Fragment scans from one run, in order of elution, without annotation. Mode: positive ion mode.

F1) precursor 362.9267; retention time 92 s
m/z;height
95.059;0.03
102.127;0.02
104.050;0.01
108.985;0.01
110.070;0.27
111.072;0.02
116.070;0.09
118.993;0.01
138.065;0.02
141.985;0.04
158.964;1.00
159.996;0.02
160.969;0.01
163.034;0.02
171.077;0.02
175.033;0.03
178.134;0.05
206.128;0.03
223.156;0.08
226.952;0.27
250.116;0.02
251.151;0.02

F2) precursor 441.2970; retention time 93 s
m/z;height
158.964;0.04
160.033;0.08
175.034;1.00
176.037;0.09
195.996;0.09
213.123;0.32
226.949;0.05
236.032;0.05
249.057;0.06
287.044;0.11
305.051;0.08
305.087;0.06
309.085;0.07
313.077;0.07
315.156;0.13
327.039;0.09
330.141;0.12
370.170;0.11
372.151;0.05
373.143;0.14
428.138;0.07
441.298;0.97

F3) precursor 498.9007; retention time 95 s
m/z;height
110.069;0.02
116.070;0.02
129.099;0.02
133.061;0.02
160.035;0.02
175.034;1.00
176.038;0.06
193.044;0.03
197.017;0.02
204.061;0.02
210.054;0.02
242.189;0.03
264.132;0.03
270.192;0.02
277.113;0.04
298.117;0.11
327.079;0.07
366.109;0.02
370.171;0.13
371.175;0.02
373.145;0.05
497.160;0.02

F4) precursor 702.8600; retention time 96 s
m/z;height
175.034;1.00
176.038;0.10
227.079;0.03
249.062;0.32
250.063;0.04
264.132;0.04
327.079;0.13
373.146;0.04
385.168;0.03
395.062;0.07
396.111;0.17
397.114;0.03
401.104;0.06
441.295;0.12
442.115;0.05
445.167;0.04
467.151;0.05
468.154;0.05
479.125;0.16
480.127;0.04
552.527;0.05
553.156;0.05

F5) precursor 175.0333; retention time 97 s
m/z;height
96.080;0.06
98.092;0.06
103.054;0.27
103.079;0.06
107.072;0.06
114.089;0.05
117.055;0.04
118.063;0.28
127.052;0.06
128.047;0.18
128.062;0.10
129.053;0.08
129.070;0.05
130.064;1.00
131.067;0.09
132.043;0.08
146.060;0.05
149.070;0.04
156.044;0.05
157.077;0.23
164.113;0.04
175.034;0.13

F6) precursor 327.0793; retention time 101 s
m/z;height
98.022;0.04
98.059;0.09
110.070;0.05
116.070;0.93
117.073;0.05
120.054;0.04
124.075;0.03
126.054;0.03
127.086;0.14
130.064;0.04
141.101;0.21
152.070;0.03
166.060;0.03
169.097;0.06
170.081;0.03
175.034;0.56
183.149;0.07
186.124;0.25
187.108;0.16
211.144;0.07
213.123;1.00
214.126;0.10

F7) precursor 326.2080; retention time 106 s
m/z;height
96.079;0.03
98.023;0.03
98.059;0.14
110.070;0.05
116.069;0.93
117.073;0.06
120.055;0.03
124.076;0.05
126.055;0.04
127.087;0.14
130.064;0.09
141.102;0.16
166.061;0.05
169.098;0.09
175.034;0.20
183.149;0.10
186.124;0.21
187.107;0.15
195.088;0.04
211.144;0.07
213.123;1.00
214.127;0.08

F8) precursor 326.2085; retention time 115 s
m/z;height
96.079;0.04
98.059;0.10
110.070;0.09
113.054;0.05
116.070;1.00
117.073;0.05
127.086;0.07
129.048;0.06
130.065;0.15
141.102;0.13
166.062;0.04
167.092;0.05
169.097;0.07
175.034;0.04
183.150;0.06
185.039;0.05
186.124;0.15
187.108;0.24
195.087;0.09
213.124;0.75
214.127;0.09
215.122;0.04

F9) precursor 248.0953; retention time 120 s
m/z;height
98.059;0.06
103.053;0.18
104.050;0.05
105.068;0.06
106.064;0.60
108.067;0.31
110.070;0.09
111.042;0.07
116.070;0.15
120.080;1.00
121.075;0.10
123.091;0.86
124.075;0.07
125.027;0.05
144.081;0.06
149.070;0.40
159.091;0.09
166.086;0.15
174.079;0.06
205.133;0.33
215.119;0.09
233.129;0.06

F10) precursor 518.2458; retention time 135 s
m/z;height
105.065;0.09
107.048;0.06
116.070;0.19
136.075;0.15
155.081;0.04
189.086;0.04
200.055;0.04
203.066;0.07
215.139;0.10
233.128;0.04
253.119;0.04
257.114;0.03
261.124;1.00
262.127;0.14
276.119;0.04
286.103;0.30
287.107;0.04
304.115;0.12
357.176;0.06
375.188;0.07
385.173;0.15
403.182;0.12

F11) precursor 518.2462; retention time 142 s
m/z;height
105.065;0.03
107.048;0.04
116.070;0.06
136.075;0.13
149.071;0.03
155.081;0.05
182.045;0.01
200.056;0.01
203.067;0.03
215.138;0.03
233.128;0.03
258.109;0.02
261.124;1.00
262.127;0.14
268.093;0.02
286.104;0.09
304.115;0.05
357.177;0.02
375.186;0.03
385.171;0.06
403.182;0.04
518.243;0.03

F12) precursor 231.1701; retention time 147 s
m/z;height
96.079;0.10
98.058;0.11
103.054;0.40
106.066;0.12
108.044;0.47
110.071;0.29
113.034;0.11
114.042;0.15
116.049;0.13
116.070;0.78
120.080;1.00
125.069;0.19
130.063;0.16
132.101;0.10
142.066;0.10
144.044;0.50
144.079;0.16
158.027;0.41
181.097;0.16
187.088;0.13
212.038;0.55
229.065;0.12

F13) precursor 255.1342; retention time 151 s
m/z;height
95.060;0.02
104.049;0.03
106.064;0.42
107.070;0.10
108.067;0.03
110.071;0.03
120.080;0.04
121.075;0.27
122.079;0.02
123.091;0.02
124.075;0.04
132.044;0.08
133.076;0.02
134.047;0.21
134.083;0.05
149.070;1.00
149.106;0.02
150.074;0.10
160.063;0.02
167.082;0.03
193.097;0.31
194.099;0.03

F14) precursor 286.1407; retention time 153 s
m/z;height
97.968;0.09
98.059;0.07
105.069;0.09
106.064;0.12
110.071;0.20
116.069;1.00
118.064;0.07
134.045;0.07
136.073;0.06
143.080;0.06
143.116;0.29
144.043;0.08
144.100;0.07
146.060;0.09
149.069;0.18
155.027;0.07
157.076;0.11
167.081;0.09
173.092;0.16
174.055;0.06
183.059;0.13
183.150;0.07

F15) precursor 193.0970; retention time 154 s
m/z;height
95.059;0.03
98.059;0.80
100.074;0.37
109.074;0.04
110.070;0.08
112.025;0.08
112.111;0.03
124.111;0.64
125.070;0.05
126.041;0.04
126.077;0.06
127.085;0.03
136.086;0.03
137.070;0.07
141.138;0.24
152.106;0.06
153.065;0.21
153.138;0.02
154.073;1.00
155.079;0.06
169.133;0.41
180.101;0.05

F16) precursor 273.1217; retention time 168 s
m/z;height
95.059;0.04
98.059;0.04
103.053;0.10
105.068;0.14
110.070;0.63
111.073;0.05
112.074;0.08
113.069;0.07
120.057;0.04
120.080;1.00
121.083;0.10
122.096;0.04
130.065;0.34
131.068;0.07
139.088;0.04
156.078;0.04
159.094;0.04
167.083;0.04
184.076;0.05
186.092;0.05
213.124;0.05
231.113;0.12

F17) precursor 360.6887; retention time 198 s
m/z;height
95.059;0.06
110.070;1.00
111.072;0.06
116.070;0.87
117.074;0.08
120.081;0.09
127.085;0.07
129.102;0.56
130.049;0.07
130.086;0.06
132.102;0.06
139.049;0.07
141.101;0.07
156.078;0.08
158.118;0.08
176.119;0.13
181.061;0.08
181.098;0.08
211.107;0.07
226.119;0.09
227.064;0.06
235.120;0.10

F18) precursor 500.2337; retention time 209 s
m/z;height
104.051;0.07
116.070;0.98
117.073;0.06
120.079;0.05
185.056;0.31
195.039;0.04
213.124;0.08
215.139;0.15
240.097;0.24
258.109;0.29
268.093;1.00
269.096;0.11
286.103;0.72
287.106;0.08
339.167;0.22
340.167;0.05
357.176;0.10
367.161;0.51
368.165;0.07
385.171;0.22
386.175;0.05
500.229;0.22

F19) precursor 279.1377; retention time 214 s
m/z;height
103.020;0.13
103.052;0.10
110.070;0.11
116.070;0.10
120.080;1.00
121.083;0.08
126.091;0.04
129.100;0.06
130.086;0.09
132.101;0.06
134.071;0.07
136.075;0.09
144.101;0.10
146.060;0.04
149.070;0.04
188.073;0.04
191.085;0.12
192.093;0.25
202.079;0.04
203.085;0.11
220.088;0.26
231.112;0.05

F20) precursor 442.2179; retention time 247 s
m/z;height
116.070;0.10
200.139;0.04
201.124;0.02
211.143;0.02
213.123;1.00
214.127;0.12
215.131;0.01
228.135;0.01
229.118;0.03
233.127;0.03
300.192;0.01
326.170;0.01
328.151;0.02
328.186;0.02
330.166;0.02
401.273;0.01
440.222;0.01
440.251;0.02
442.223;0.02

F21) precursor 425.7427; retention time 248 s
m/z;height
110.070;0.05
114.089;0.04
116.070;0.43
128.106;0.04
129.101;0.06
156.102;0.04
166.061;0.14
183.149;0.36
184.153;0.10
187.108;0.08
211.144;1.00
212.103;0.05
212.147;0.75
213.124;0.23
213.149;0.11
215.138;0.04
217.118;0.18
265.157;0.07
266.151;0.04
272.196;0.03
312.193;0.11
385.284;0.05

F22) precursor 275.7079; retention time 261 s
m/z;height
95.059;0.06
110.058;0.02
110.071;0.02
112.086;0.22
114.090;1.00
115.093;0.07
116.070;0.06
120.081;0.05
129.101;0.04
130.064;0.02
140.105;0.02
142.086;0.60
143.089;0.05
158.061;0.02
185.165;0.08
201.140;0.03
213.160;0.26
214.162;0.02
225.171;0.13
227.176;0.02
229.133;0.12
233.128;0.03

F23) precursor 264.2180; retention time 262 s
m/z;height
98.060;0.02
100.075;0.03
110.070;0.04
114.091;1.00
115.094;0.06
116.070;0.03
120.080;0.04
132.102;0.03
136.074;0.05
142.086;0.43
143.088;0.03
150.129;0.16
182.118;0.04
185.165;0.17
196.134;0.04
202.192;0.10
213.160;0.26
214.162;0.03
217.076;0.03
219.091;0.03
262.098;0.24
262.146;0.02

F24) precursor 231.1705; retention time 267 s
m/z;height
95.085;0.31
98.023;1.00
101.071;0.18
110.071;0.26
115.052;0.19
116.047;0.17
117.057;0.17
119.058;0.40
127.049;0.20
127.087;0.34
130.064;0.23
130.086;0.21
141.066;0.19
147.076;0.27
155.118;0.23
158.060;0.18
158.080;0.20
167.060;0.20
181.098;0.51
183.112;0.47
186.053;0.20
215.140;0.19

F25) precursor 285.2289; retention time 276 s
m/z;height
99.091;0.01
100.075;0.03
114.090;1.00
115.094;0.06
131.128;0.05
141.113;0.07
142.086;0.62
143.089;0.05
156.112;0.02
185.165;0.13
186.167;0.01
202.191;0.02
213.160;0.25
214.163;0.03
227.186;0.13
228.190;0.01
244.213;0.56
245.216;0.08
254.198;0.02
285.229;0.04

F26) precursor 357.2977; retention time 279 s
m/z;height
98.058;0.01
103.053;0.04
116.070;0.72
117.073;0.04
120.080;0.87
121.083;0.07
148.075;0.03
156.102;0.01
195.149;0.01
201.124;0.01
213.123;0.16
214.126;0.01
217.133;1.00
218.137;0.15
245.128;0.18
246.131;0.02
263.139;0.18
264.142;0.03

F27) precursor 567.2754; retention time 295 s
m/z;height
116.070;0.28
120.080;0.04
133.085;0.08
134.070;0.15
180.079;0.04
206.129;0.08
213.123;0.33
229.155;0.04
234.122;0.06
247.155;0.06
293.160;1.00
294.164;0.11
295.163;0.22
296.166;0.04
326.172;0.04
392.228;0.08
393.230;0.04
408.190;0.04
420.225;0.09
427.301;0.06
534.408;0.05
567.278;0.19

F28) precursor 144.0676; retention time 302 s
m/z;height
97.966;0.04
99.094;0.04
100.990;0.03
102.981;0.03
103.053;0.05
104.048;0.06
114.032;0.04
115.041;0.03
115.054;0.04
115.998;0.03
116.048;0.26
117.056;1.00
118.064;0.54
119.060;0.04
120.071;0.04
120.962;0.04
126.036;0.06
128.053;0.04
129.044;0.03
134.044;0.03
134.058;0.04
142.052;0.21

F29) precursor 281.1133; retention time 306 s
m/z;height
98.082;0.17
110.071;0.34
116.069;0.13
120.079;0.33
121.074;0.15
129.102;0.37
130.064;0.48
140.025;0.16
142.123;0.24
144.080;0.17
155.036;0.18
157.053;0.62
157.076;0.18
183.031;0.22
191.086;0.40
192.094;1.00
193.099;0.15
195.149;0.15
202.077;0.15
220.087;0.63
239.094;0.27
254.198;0.18

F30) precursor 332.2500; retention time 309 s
m/z;height
112.086;0.33
114.090;0.79
118.085;0.05
120.080;0.05
141.102;0.15
142.086;1.00
143.089;0.07
150.129;0.06
185.165;0.23
187.107;0.10
189.035;0.11
196.134;0.11
213.159;0.37
220.168;0.15
225.171;0.20
227.177;0.07
244.213;0.07
255.170;0.08
276.709;0.05
306.091;0.05
326.244;0.37
327.248;0.08

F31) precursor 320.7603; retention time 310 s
m/z;height
110.069;0.10
114.090;0.90
116.070;0.47
120.080;0.11
128.105;0.16
129.103;0.10
130.064;0.15
142.086;0.79
150.130;0.48
164.125;0.10
165.067;0.11
185.164;0.52
188.072;0.27
196.133;0.62
202.192;0.87
203.196;0.12
213.159;0.67
214.164;0.14
220.167;1.00
227.175;0.17
276.710;0.48
277.211;0.18

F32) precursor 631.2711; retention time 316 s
m/z;height
116.069;0.22
129.101;0.05
130.050;0.07
147.076;0.13
159.091;0.04
183.092;0.07
184.075;0.28
188.070;0.06
213.124;0.21
229.097;1.00
230.101;0.15
241.082;0.12
257.093;0.06
258.108;0.26
276.119;0.18
328.163;0.04
356.158;0.07
485.203;0.14
540.916;0.13
541.420;0.08
547.417;0.05
631.277;0.05

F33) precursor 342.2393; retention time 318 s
m/z;height
100.074;0.02
114.090;1.00
115.094;0.07
131.128;0.02
141.113;0.04
142.086;0.47
143.089;0.04
153.102;0.01
185.165;0.07
196.134;0.02
213.160;0.10
214.163;0.01
227.186;0.04
244.213;0.15
245.216;0.02
255.170;0.03
326.244;0.05

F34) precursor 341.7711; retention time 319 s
m/z;height
100.074;0.04
114.090;0.94
115.094;0.06
131.128;0.03
141.113;0.08
142.086;1.00
143.089;0.07
153.102;0.04
185.165;0.27
186.168;0.03
187.108;0.04
196.133;0.04
213.160;0.36
214.163;0.05
227.183;0.06
244.213;0.34
245.216;0.04
255.171;0.08
326.244;0.35
327.247;0.06
340.260;0.05
341.771;0.14

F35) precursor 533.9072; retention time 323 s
m/z;height
107.070;0.05
116.070;0.42
130.049;0.08
148.059;0.13
149.070;0.10
174.056;0.09
193.097;0.09
213.123;1.00
214.127;0.16
217.061;0.40
243.077;0.22
255.134;0.09
281.113;0.10
316.148;0.06
326.207;0.12
341.771;0.06
360.192;0.07
365.172;0.09
387.180;0.07
531.246;0.15
532.261;0.06
533.907;0.33

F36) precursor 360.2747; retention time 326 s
m/z;height
95.084;0.03
109.100;0.03
116.070;0.13
129.101;0.14
160.022;0.09
239.027;0.27
240.031;0.04
241.043;0.25
257.196;0.06
267.022;0.16
285.033;0.04
290.221;0.04
296.050;0.09
314.060;0.09
342.054;1.00
343.057;0.16
344.053;0.06
354.270;0.12
354.941;0.07
355.276;0.06
356.277;0.04
360.274;0.31

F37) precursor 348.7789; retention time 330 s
m/z;height
100.111;0.57
114.090;0.94
115.093;0.07
128.106;0.44
141.113;0.13
142.086;1.00
143.089;0.08
156.101;0.40
185.165;0.25
199.180;0.13
213.160;0.33
214.163;0.04
227.178;0.22
244.213;0.50
245.216;0.06
247.054;0.05
255.170;0.07
269.187;0.05
326.244;0.21
340.260;0.31
341.264;0.06
348.779;0.24

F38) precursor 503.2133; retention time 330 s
m/z;height
116.070;0.01
129.101;0.02
130.064;0.09
146.059;0.02
148.060;0.02
156.080;0.02
159.092;0.03
183.091;0.11
184.076;0.47
185.079;0.05
188.070;0.07
199.107;0.03
213.124;0.02
229.097;1.00
230.100;0.12
231.108;0.02
255.149;0.02
257.092;0.04
283.144;0.03
328.166;0.03
356.161;0.02
503.213;0.04

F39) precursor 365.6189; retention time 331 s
m/z;height
95.084;0.07
97.063;0.04
97.100;0.13
101.106;0.05
111.116;0.04
121.100;0.06
129.101;0.86
130.105;0.06
240.170;0.05
257.197;0.28
258.200;0.04
280.263;0.06
289.217;0.11
294.892;0.35
295.226;0.18
298.274;0.13
303.887;0.03
321.246;0.05
353.939;0.29
354.273;0.20
359.948;1.00
360.281;0.38

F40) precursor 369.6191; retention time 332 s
m/z;height
95.084;0.12
97.100;0.06
101.106;0.04
109.100;0.07
129.101;0.70
130.105;0.06
257.197;0.21
289.216;0.05
294.892;0.21
295.226;0.15
310.274;0.06
353.940;0.05
354.273;0.07
357.939;0.07
358.273;0.04
359.949;0.29
360.282;0.23
363.947;0.30
364.281;0.11
365.953;1.00
366.287;0.75
366.955;0.04

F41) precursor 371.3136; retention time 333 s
m/z;height
95.084;0.19
101.106;0.08
107.084;0.02
109.100;0.10
111.091;0.03
112.075;0.03
123.116;0.03
129.101;1.00
130.105;0.06
133.100;0.03
139.086;0.02
146.128;0.03
195.149;0.05
205.134;0.06
212.176;0.03
222.160;0.06
240.171;0.05
257.197;0.21
258.199;0.03
285.192;0.02
294.892;0.03
368.266;0.04

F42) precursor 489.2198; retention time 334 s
m/z;height
102.054;0.03
104.051;0.10
115.086;0.03
116.070;0.38
120.080;0.13
129.101;0.24
130.064;0.04
144.044;0.04
154.085;0.03
200.091;0.03
213.123;1.00
214.126;0.08
228.085;0.05
229.097;0.08
251.121;0.11
257.197;0.07
360.945;0.04
369.953;0.07
385.292;0.09
385.790;0.04
442.336;0.04
489.219;0.04

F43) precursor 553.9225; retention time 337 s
m/z;height
116.069;0.12
129.101;0.12
150.090;0.05
160.042;0.06
173.081;0.05
213.123;0.10
217.107;0.06
229.099;0.05
266.085;0.11
283.111;0.14
310.274;0.05
364.947;0.06
365.279;0.04
385.293;0.05
396.194;0.06
546.916;0.41
547.416;0.27
547.917;0.09
548.423;0.05
551.290;0.26
552.296;0.08
553.923;1.00

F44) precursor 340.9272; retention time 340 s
m/z;height
101.059;0.06
111.043;0.23
129.054;0.05
129.102;0.02
132.100;0.02
140.143;0.17
141.102;0.02
141.147;0.02
155.070;0.41
169.096;0.01
173.081;1.00
174.084;0.03
197.165;0.03
199.097;0.03
211.107;0.04
217.107;0.46
218.111;0.02
225.160;0.05
226.163;0.01
229.154;0.10
327.143;0.02
335.916;0.02

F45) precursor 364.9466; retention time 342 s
m/z;height
101.058;0.04
111.043;0.12
115.086;0.02
129.054;0.06
129.101;0.06
155.070;0.15
173.081;1.00
174.084;0.09
199.096;0.03
217.107;0.79
218.110;0.09
235.118;0.07
257.197;0.02
290.221;0.03
327.144;0.03
345.154;0.09
346.157;0.02
358.943;0.05
359.276;0.04
360.946;0.04
361.281;0.04
364.946;0.28

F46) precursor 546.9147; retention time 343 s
m/z;height
116.070;0.16
129.102;0.12
148.075;0.04
156.101;0.03
173.082;0.06
201.123;0.05
213.123;0.19
214.126;0.05
217.105;0.04
245.185;0.04
257.197;0.05
266.087;0.08
283.110;0.04
309.179;0.03
310.274;0.06
369.951;0.03
390.215;0.03
434.239;0.04
537.908;0.04
540.920;0.08
541.413;0.07
546.915;1.00

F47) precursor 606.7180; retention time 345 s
m/z;height
116.069;0.24
128.104;0.08
173.083;0.10
173.127;0.11
201.123;0.11
213.124;0.46
217.107;0.14
229.098;0.26
245.184;0.34
309.176;0.13
314.209;0.12
358.136;0.08
370.280;0.11
445.301;0.26
540.909;0.08
546.920;0.36
547.418;0.31
547.925;0.08
553.923;1.00
554.426;0.71
554.927;0.24
604.262;0.24

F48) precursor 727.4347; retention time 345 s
m/z;height
173.128;0.03
201.124;0.12
245.186;0.43
246.189;0.04
314.207;0.16
315.210;0.02
427.291;0.02
445.302;1.00
446.305;0.13

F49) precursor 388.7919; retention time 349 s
m/z;height
112.086;0.29
114.090;0.56
116.070;0.09
129.101;0.08
142.086;1.00
185.165;0.18
188.144;0.10
196.133;0.18
213.160;0.29
220.168;0.31
225.171;0.25
227.175;0.15
255.170;0.17
275.139;0.14
276.710;0.37
277.211;0.13
326.244;0.58
327.247;0.14
333.251;0.26
333.753;0.09
340.260;0.16
385.147;0.10

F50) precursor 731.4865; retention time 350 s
m/z;height
101.069;0.01
128.106;0.02
132.101;0.02
173.128;0.45
174.132;0.04
201.123;0.52
202.126;0.06
213.160;0.01
245.186;1.00
246.189;0.14
247.192;0.01
269.185;0.01
314.207;0.28
315.210;0.04
344.255;0.01
427.291;0.02
445.301;0.43
446.305;0.10
447.308;0.01

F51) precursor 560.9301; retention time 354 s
m/z;height
116.069;0.02
128.106;0.27
129.102;0.12
132.101;0.42
133.104;0.02
156.101;0.26
157.104;0.03
257.197;0.04
287.197;0.20
288.200;0.03
324.289;0.03
378.286;0.02
385.293;0.06
544.917;0.02
545.417;0.03
553.923;0.80
554.425;0.52
554.929;0.41
555.431;0.19
555.934;0.07
556.437;0.02
560.931;1.00

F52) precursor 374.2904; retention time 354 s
m/z;height
95.084;0.03
97.100;0.03
109.100;0.02
129.101;0.25
130.104;0.03
257.197;0.07
289.216;0.02
294.892;0.09
295.227;0.06
324.289;0.02
354.270;0.02
358.945;0.02
360.274;0.02
364.286;0.12
364.954;0.09
365.287;0.02
368.286;0.12
368.951;0.04
370.289;0.42
370.958;0.27
371.292;0.06
374.290;1.00

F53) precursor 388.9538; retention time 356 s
m/z;height
111.043;0.07
129.101;0.22
155.070;0.16
173.081;0.22
184.076;0.06
217.107;0.23
229.097;0.10
257.197;0.06
294.892;0.07
312.228;0.05
364.287;0.22
364.953;0.06
369.953;0.10
370.290;1.00
370.958;0.23
371.294;0.06
374.291;0.04
376.779;0.07
378.284;0.07
385.293;0.35
385.794;0.13
388.954;0.17

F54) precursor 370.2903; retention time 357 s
m/z;height
95.084;0.01
97.100;0.02
101.106;0.01
109.100;0.01
111.116;0.01
129.101;0.14
130.104;0.01
257.197;0.04
289.217;0.02
294.279;0.01
294.892;0.05
295.226;0.03
312.290;0.02
350.271;0.01
358.945;0.03
359.278;0.01
363.947;0.01
364.287;0.23
364.953;0.06
365.288;0.02
368.268;0.01
370.290;1.00

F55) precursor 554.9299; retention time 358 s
m/z;height
116.070;0.01
129.101;0.08
148.075;0.01
160.043;0.01
173.081;0.01
197.128;0.01
217.108;0.02
257.196;0.03
266.086;0.02
283.112;0.03
312.290;0.02
385.293;0.05
385.793;0.02
433.207;0.01
545.926;0.02
546.422;0.02
546.922;0.01
547.923;0.03
548.426;0.02
551.290;0.03
552.292;0.01
554.931;1.00

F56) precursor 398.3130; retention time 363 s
m/z;height
100.111;0.05
112.086;0.07
114.090;0.56
129.102;0.06
142.086;1.00
143.089;0.07
185.165;0.29
196.133;0.07
213.160;0.36
214.164;0.05
220.168;0.05
227.176;0.09
244.213;0.11
255.171;0.18
276.710;0.07
292.236;0.12
292.739;0.04
326.244;0.61
327.247;0.11
340.260;0.15
357.297;0.14
398.312;0.15

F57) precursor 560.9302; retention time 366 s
m/z;height
102.054;0.05
107.069;0.02
116.070;0.08
129.101;0.06
147.076;0.12
171.149;0.05
196.134;0.02
199.144;0.06
213.123;0.06
219.077;0.02
281.113;0.03
312.228;1.00
313.231;0.18
385.296;0.03
425.312;0.28
426.316;0.05
547.925;0.06
548.425;0.05
553.922;0.16
554.425;0.11
554.928;0.05
560.931;0.49

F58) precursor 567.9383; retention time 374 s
m/z;height
116.070;0.01
129.102;0.08
130.103;0.01
197.128;0.02
213.124;0.01
257.197;0.03
312.192;0.01
338.306;0.02
385.292;0.05
385.794;0.02
386.296;0.01
441.835;0.01
451.297;0.01
513.387;0.01
558.933;0.02
559.432;0.02
559.925;0.01
560.929;0.01
561.437;0.01
561.940;0.03
562.438;0.02
567.939;1.00

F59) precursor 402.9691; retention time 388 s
m/z;height
116.070;0.10
129.101;0.30
257.197;0.07
364.946;0.05
370.290;0.06
378.287;0.06
384.286;0.05
385.291;0.06
392.968;0.07
393.300;0.06
396.963;0.11
397.295;0.09
397.964;0.05
398.969;0.35
399.302;0.31
399.964;0.06
400.168;0.26
400.291;0.06
400.954;0.06
401.171;0.09
401.291;0.07
402.968;1.00

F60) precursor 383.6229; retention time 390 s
m/z;height
95.085;0.15
109.100;0.16
116.070;0.11
129.102;1.00
223.054;0.22
257.198;0.23
308.224;0.12
312.287;0.16
358.942;0.14
364.946;0.12
369.953;0.15
370.285;0.14
371.290;0.18
371.793;0.12
373.952;0.17
374.286;0.18
377.954;0.31
378.287;0.24
379.956;0.30
380.289;0.65

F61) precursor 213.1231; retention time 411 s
m/z;height
98.059;1.00
100.074;0.07
103.055;0.16
110.059;0.12
112.025;0.11
114.090;0.33
116.047;0.09
118.062;0.09
119.065;0.07
122.096;0.07
126.025;0.07
132.043;0.07
138.126;0.29
140.074;0.07
144.045;0.08
154.073;0.21
155.155;0.15
165.077;0.07
183.150;0.25
193.076;0.09
211.083;0.10
211.144;0.31

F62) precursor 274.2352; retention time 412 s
m/z;height
95.084;0.02
101.106;0.01
105.069;0.03
109.100;0.02
111.984;0.22
113.981;0.01
116.048;0.22
117.052;0.02
129.101;0.08
129.995;0.06
144.044;1.00
145.047;0.10

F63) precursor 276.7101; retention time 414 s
m/z;height
95.084;0.06
101.107;0.02
105.068;0.03
109.100;0.03
111.984;0.12
112.987;0.02
113.980;0.02
115.085;0.03
116.049;0.03
129.102;0.25
129.995;0.10
130.105;0.02
144.044;1.00
145.047;0.17
150.129;0.03
192.094;0.02
205.077;0.03
220.089;0.07
233.070;0.08
257.197;0.04
273.033;0.03
274.038;0.02

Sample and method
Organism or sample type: Photorhabdus or Xenorhabdus
Mass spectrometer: impact
Preparation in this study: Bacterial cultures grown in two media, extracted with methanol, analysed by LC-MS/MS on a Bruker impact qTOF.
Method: Bruker impact qTOF LC-MS/MS
Extract: methanol
Material: bacterial culture extract
Dataset: PhotoXeno Thai screen
Repository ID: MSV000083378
